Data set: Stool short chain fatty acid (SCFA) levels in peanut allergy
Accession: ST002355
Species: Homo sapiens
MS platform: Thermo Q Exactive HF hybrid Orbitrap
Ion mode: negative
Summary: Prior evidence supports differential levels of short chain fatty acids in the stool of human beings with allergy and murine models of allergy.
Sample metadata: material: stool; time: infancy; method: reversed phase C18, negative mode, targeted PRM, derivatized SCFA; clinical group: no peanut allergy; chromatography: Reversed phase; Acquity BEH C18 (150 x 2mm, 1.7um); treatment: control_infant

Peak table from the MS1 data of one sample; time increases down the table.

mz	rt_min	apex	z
227.092	9.32	8.4e3	-
160.915	9.32	5.1e3	-
226.110	9.33	1.5e4	-
211.097	9.33	1.4e4	-
343.906	9.33	1.3e4	-
201.906	9.33	1.3e4	-
230.766	9.33	1.0e4	-
222.899	9.33	6.2e3	-
237.924	9.33	5.5e3	-
267.909	9.33	9.3e3	-
213.015	9.33	6.1e3	-
395.909	9.33	4.9e3	-
234.912	9.34	1.2e4	-
217.865	9.34	1.0e4	-
321.904	9.34	7.1e3	-
364.878	9.34	5.4e3	-
196.946	9.34	1.0e4	-
201.113	9.34	6.6e3	-
311.852	9.34	5.0e3	-
282.110	9.34	4.9e3	-
255.822	9.34	4.2e3	-
327.974	9.34	1.4e4	-
151.039	9.34	1.1e4	-
293.885	9.34	9.2e3	-
216.937	9.34	7.3e3	-
274.078	9.34	6.9e3	-
237.101	9.34	5.8e3	-
154.973	9.34	5.5e3	-
229.937	9.34	5.3e3	-
334.993	9.34	5.1e3	-
379.922	9.34	4.3e3	-
393.850	9.34	4.0e3	-
272.081	9.35	1.8e4	-
299.100	9.35	1.0e4	-
174.997	9.35	5.4e3	-
286.912	9.35	5.3e3	-
388.892	9.35	5.3e3	-
323.901	9.35	5.2e3	-
240.911	9.35	4.2e3	-
420.841	9.35	1.4e4	-
330.899	9.35	1.3e4	-
315.124	9.35	1.3e4	-
157.871	9.35	4.7e3	-
322.893	9.35	4.3e3	-
332.995	9.36	7.2e3	-
162.019	9.36	6.4e3	-
361.130	9.36	5.0e3	-
209.935	9.36	9.0e3	-
361.202	9.36	6.6e3	-
266.910	9.36	6.3e3	-
156.066	9.36	6.0e3	-
387.876	9.36	4.8e3	-
173.081	9.37	7.4e3	-
417.925	9.37	5.0e3	-
351.901	9.37	4.1e3	-
253.955	9.37	1.6e4	-
199.058	9.37	1.0e4	-
266.924	9.37	8.3e3	-
172.097	9.37	6.2e3	-
168.029	9.37	4.5e3	-
150.946	9.37	4.4e3	-
199.097	9.37	4.0e3	-
225.149	9.38	2.5e4	-
301.918	9.38	1.3e4	-
196.946	9.38	1.3e4	-
241.882	9.38	1.1e4	-
196.921	9.38	9.8e3	-
248.919	9.38	6.7e3	-
309.880	9.38	6.4e3	-
271.155	9.38	6.3e3	-
273.171	9.38	5.7e3	-
365.889	9.38	4.8e3	-
186.933	9.38	4.1e3	-
361.872	9.38	1.3e4	-
189.921	9.38	8.7e3	-
320.125	9.38	5.0e3	-
325.907	9.38	4.5e3	-
397.826	9.38	4.5e3	-
194.905	9.38	4.5e3	-
215.930	9.38	1.3e4	-
182.921	9.38	7.9e3	-
157.871	9.38	6.4e3	-
327.127	9.38	6.0e3	-
262.851	9.38	4.5e3	-
372.157	9.38	3.9e3	-
217.928	9.39	1.1e4	-
296.890	9.39	9.3e3	-
298.887	9.39	6.0e3	-
469.227	9.39	5.0e3	-
386.863	9.39	5.6e3	-
356.888	9.39	4.2e3	-
215.868	9.40	1.2e4	-
311.935	9.40	4.9e3	-
188.887	9.40	4.0e3	-
205.839	9.40	1.0e4	-
207.836	9.40	9.6e3	-
169.833	9.41	1.1e4	-
154.923	9.41	1.1e4	-
235.991	9.41	9.5e3	-
288.901	9.41	6.7e3	-
339.143	9.41	5.6e3	-
341.207	9.41	4.1e3	-
429.860	9.41	8.2e3	-
201.932	9.41	5.7e3	-
193.926	9.41	5.6e3	-
327.859	9.41	4.6e3	-
324.882	9.41	4.1e3	-
345.084	9.41	4.0e3	-
182.899	9.42	1.2e4	-
426.963	9.42	7.3e3	-
174.997	9.42	6.5e3	-
359.871	9.42	5.6e3	-
430.976	9.42	5.3e3	-
261.892	9.42	5.1e3	-
181.016	9.42	4.8e3	-
417.925	9.42	4.7e3	-
464.955	9.42	8.6e3	-
327.180	9.42	6.8e3	-
466.953	9.42	6.8e3	-
476.002	9.42	5.9e3	-
425.162	9.42	5.1e3	-
321.943	9.42	4.9e3	-
165.055	9.43	1.1e4	-
187.934	9.43	4.4e3	-
332.077	9.43	1.3e4	-
483.086	9.43	9.9e3	-
449.016	9.43	9.9e3	-
279.955	9.43	8.7e3	-
428.978	9.43	6.3e3	-
428.961	9.43	5.6e3	-
312.136	9.43	5.2e3	-
342.825	9.43	3.9e3	-
369.861	9.43	3.9e3	-
265.911	9.44	1.8e4	-
265.890	9.44	9.7e3	-
477.011	9.44	8.0e3	-
356.831	9.44	7.7e3	-
311.834	9.44	6.3e3	-
485.154	9.44	6.1e3	-
310.862	9.44	5.3e3	-
183.913	9.44	4.5e3	-
171.831	9.44	4.5e3	-
199.921	9.44	1.2e4	-
250.887	9.44	9.9e3	-
157.872	9.44	6.4e3	-
167.836	9.45	1.3e4	-
247.924	9.45	1.0e4	-
325.862	9.45	1.0e4	-
343.159	9.45	9.5e3	-
163.897	9.45	9.2e3	-
273.918	9.45	7.7e3	-
431.132	9.45	9.5e3	-
160.935	9.45	8.9e3	-
174.914	9.45	6.5e3	-
304.918	9.45	6.4e3	-
337.889	9.46	4.2e3	-
329.839	9.46	1.3e4	-
280.898	9.46	1.2e4	-
265.851	9.46	8.6e3	-
314.851	9.46	4.6e3	-
332.932	9.46	4.1e3	-
309.857	9.46	9.3e3	-
414.092	9.47	2.7e4	1
490.097	9.47	2.7e4	1
170.985	9.47	8.9e3	-
469.281	9.47	7.9e3	-
396.990	9.47	7.8e3	-
398.988	9.47	6.0e3	-
383.208	9.47	5.3e3	-
166.926	9.47	4.1e3	-
463.078	9.48	2.5e4	1
368.087	9.48	2.0e4	-
363.095	9.48	1.0e4	-
336.076	9.48	9.6e3	-
428.098	9.48	8.0e3	-
339.909	9.48	6.5e3	-
154.932	9.48	4.3e3	-
458.143	9.48	4.2e3	-
371.154	9.48	2.6e4	-
235.989	9.48	8.3e3	-
436.877	9.48	7.5e3	-
174.997	9.48	5.9e3	-
265.148	9.48	4.5e3	-
181.016	9.48	4.4e3	-
222.915	9.48	4.1e3	-
228.903	9.49	8.9e3	-
227.129	9.49	6.7e3	-
257.909	9.49	6.4e3	-
485.060	9.49	4.7e3	-
255.822	9.49	4.6e3	-
320.871	9.49	4.3e3	-
327.164	9.50	9.4e3	-
299.149	9.50	8.6e3	-
228.994	9.50	4.2e3	-
167.107	9.50	4.0e3	-
343.867	9.50	1.1e4	-
411.894	9.50	5.3e3	-
176.817	9.51	1.1e4	-
427.859	9.51	6.5e3	-
312.172	9.52	1.6e4	-
379.156	9.52	9.2e3	-
363.988	9.52	2.3e4	-
443.866	9.53	2.1e4	-
254.917	9.53	1.8e4	-
372.902	9.53	1.0e4	-
327.139	9.54	2.5e4	-
315.139	9.54	2.5e4	-
450.038	9.54	2.4e4	-
355.158	9.54	2.2e4	-
341.017	9.54	2.1e4	-
196.117	9.54	1.9e4	-
349.048	9.54	1.7e4	-
326.904	9.54	1.1e4	-
414.030	9.54	2.6e4	-
375.098	9.54	2.5e4	-
380.051	9.54	2.4e4	-
239.631	9.54	2.2e4	-
278.094	9.54	1.7e4	-
411.031	9.54	1.7e4	-
333.015	9.54	1.6e4	-
333.898	9.54	1.5e4	-
303.116	9.54	1.5e4	-
232.935	9.54	2.7e4	-
382.050	9.54	2.3e4	-
196.946	9.54	2.1e4	-
371.202	9.54	1.9e4	-
339.048	9.54	1.7e4	-
241.814	9.54	1.6e4	-
319.049	9.54	1.4e4	-
220.966	9.54	1.3e4	-
409.036	9.55	2.8e4	-
225.143	9.55	1.5e4	-
387.054	9.55	1.3e4	-
445.111	9.56	2.3e4	-
442.004	9.56	1.6e4	-
152.046	9.56	1.5e4	-
186.929	9.56	1.5e4	-
170.985	9.56	1.0e4	-
234.911	9.57	1.3e4	-
201.932	9.57	1.2e4	-
157.871	9.57	1.0e4	-
352.109	9.58	1.8e4	-
232.764	9.58	1.9e4	-
235.861	9.58	1.2e4	-
151.039	9.58	9.8e3	-
350.097	9.58	1.0e4	-
224.921	9.58	8.1e3	-
394.175	9.58	8.0e3	-
240.193	9.59	1.2e4	-
196.941	9.59	6.5e3	-
329.233	9.59	2.0e4	-
337.179	9.59	8.3e3	-
174.996	9.59	6.8e3	-
453.927	9.59	5.4e3	-
228.994	9.60	5.6e3	-
263.889	9.60	4.3e3	-
166.014	9.60	4.1e3	-
312.136	9.61	2.6e4	-
380.124	9.61	2.2e4	-
180.041	9.61	5.9e3	-
302.108	9.61	5.7e3	-
324.859	9.61	5.3e3	-
322.904	9.61	5.1e3	-
204.936	9.61	4.1e3	-
329.126	9.61	4.8e3	-
210.983	9.61	4.3e3	-
290.899	9.61	4.2e3	-
187.133	9.61	4.1e3	-
343.122	9.62	5.3e3	-
320.871	9.62	4.0e3	-
174.926	9.62	3.9e3	-
347.011	9.62	4.3e3	-
180.812	9.62	4.0e3	-
160.892	9.63	4.5e3	-
207.878	9.63	4.0e3	-
289.145	9.63	3.9e3	-
239.190	9.63	9.7e3	-
227.129	9.63	8.5e3	-
185.081	9.63	4.2e3	-
365.889	9.64	5.5e3	-
492.806	9.64	4.0e3	-
254.921	9.64	5.8e3	-
237.897	9.64	4.1e3	-
241.144	9.65	1.9e4	-
345.864	9.65	4.4e3	-
234.158	9.65	4.1e3	-
379.922	9.65	3.9e3	-
341.143	9.66	1.5e4	1
307.105	9.66	7.7e3	-
195.924	9.66	3.9e3	-
261.099	9.67	8.0e3	-
171.980	9.67	7.2e3	-
244.948	9.67	4.2e3	-
174.996	9.67	6.4e3	-
248.919	9.67	6.1e3	-
375.092	9.67	4.5e3	-
161.913	9.67	4.2e3	-
355.862	9.67	4.1e3	-
207.984	9.67	3.9e3	-
235.990	9.67	9.7e3	-
322.893	9.68	4.2e3	-
314.851	9.68	4.4e3	-
352.872	9.68	4.3e3	-
184.895	9.68	4.0e3	-
157.871	9.69	7.1e3	-
237.077	9.69	5.2e3	-
437.276	9.70	2.0e4	1
265.031	9.70	5.1e3	-
154.990	9.70	4.7e3	-
215.009	9.71	2.6e4	-
304.918	9.71	7.0e3	-
318.092	9.72	2.3e4	1
309.100	9.72	1.1e4	-
321.943	9.72	4.3e3	-
319.888	9.72	4.2e3	-
341.109	9.73	5.6e3	-
432.085	9.73	5.1e3	-
440.133	9.73	5.0e3	-
315.074	9.73	1.8e4	1
171.831	9.73	6.2e3	-
157.871	9.73	5.9e3	-
356.888	9.73	4.1e3	-
387.115	9.74	2.0e4	1
429.067	9.74	4.2e3	-
242.176	9.74	4.0e3	-
196.946	9.74	1.3e4	-
388.859	9.74	3.9e3	-
273.923	9.75	4.9e3	-
365.889	9.75	4.8e3	-
466.874	9.75	3.9e3	-
181.086	9.75	5.0e3	-
431.229	9.76	5.2e3	-
336.081	9.77	1.3e4	-
258.065	9.77	8.5e3	-
315.833	9.77	3.9e3	-
343.159	9.77	1.7e4	1
268.094	9.77	5.7e3	-
235.861	9.77	9.6e3	-
432.865	9.77	4.0e3	-
378.850	9.77	3.9e3	-
174.001	9.78	4.1e3	-
207.878	9.78	3.9e3	-
306.034	9.78	1.8e4	-
471.242	9.78	5.3e3	-
173.118	9.79	3.9e3	-
360.173	9.81	1.1e4	-
235.990	9.81	9.8e3	-
160.892	9.81	4.6e3	-
285.048	9.81	4.2e3	-
336.045	9.81	1.6e4	-
237.907	9.81	3.9e3	-
447.127	9.82	5.7e3	-
324.882	9.82	4.2e3	-
235.863	9.82	9.5e3	-
277.906	9.82	4.5e3	-
453.286	9.83	8.7e3	-
174.996	9.83	6.4e3	-
272.026	9.83	5.7e3	-
355.141	9.83	4.5e3	-
297.244	9.84	4.2e3	-
297.048	9.85	2.4e4	-
190.062	9.85	2.0e4	-
379.983	9.85	1.1e4	-
351.901	9.85	4.3e3	-
270.029	9.85	2.1e4	-
280.058	9.85	1.6e4	-
254.176	9.85	7.2e3	-
334.911	9.86	4.2e3	-
341.109	9.87	1.3e4	-
455.102	9.87	8.3e3	-
161.045	9.87	5.7e3	-
187.934	9.87	4.6e3	-
228.960	9.87	3.9e3	-
417.925	9.89	4.9e3	-
157.871	9.89	6.0e3	-
308.062	9.89	5.0e3	-
196.946	9.90	1.1e4	-
235.861	9.90	9.6e3	-
338.076	9.90	6.3e3	-
197.060	9.90	4.6e3	-
306.065	9.90	1.4e4	-
368.977	9.90	7.5e3	-
366.979	9.91	9.2e3	-
395.151	9.91	7.4e3	-
157.871	9.91	6.5e3	-
354.896	9.91	4.3e3	-
333.084	9.91	1.7e4	-
355.122	9.91	4.7e3	-
432.865	9.91	4.2e3	-
210.983	9.91	4.0e3	-
199.097	9.92	4.0e3	-
371.153	9.92	2.6e4	1
166.926	9.92	4.0e3	-
235.990	9.93	9.0e3	-
174.996	9.93	6.4e3	-
154.932	9.93	4.5e3	-
297.244	9.93	4.5e3	-
150.982	9.93	5.5e3	-
290.899	9.93	4.7e3	-
309.870	9.93	4.6e3	-
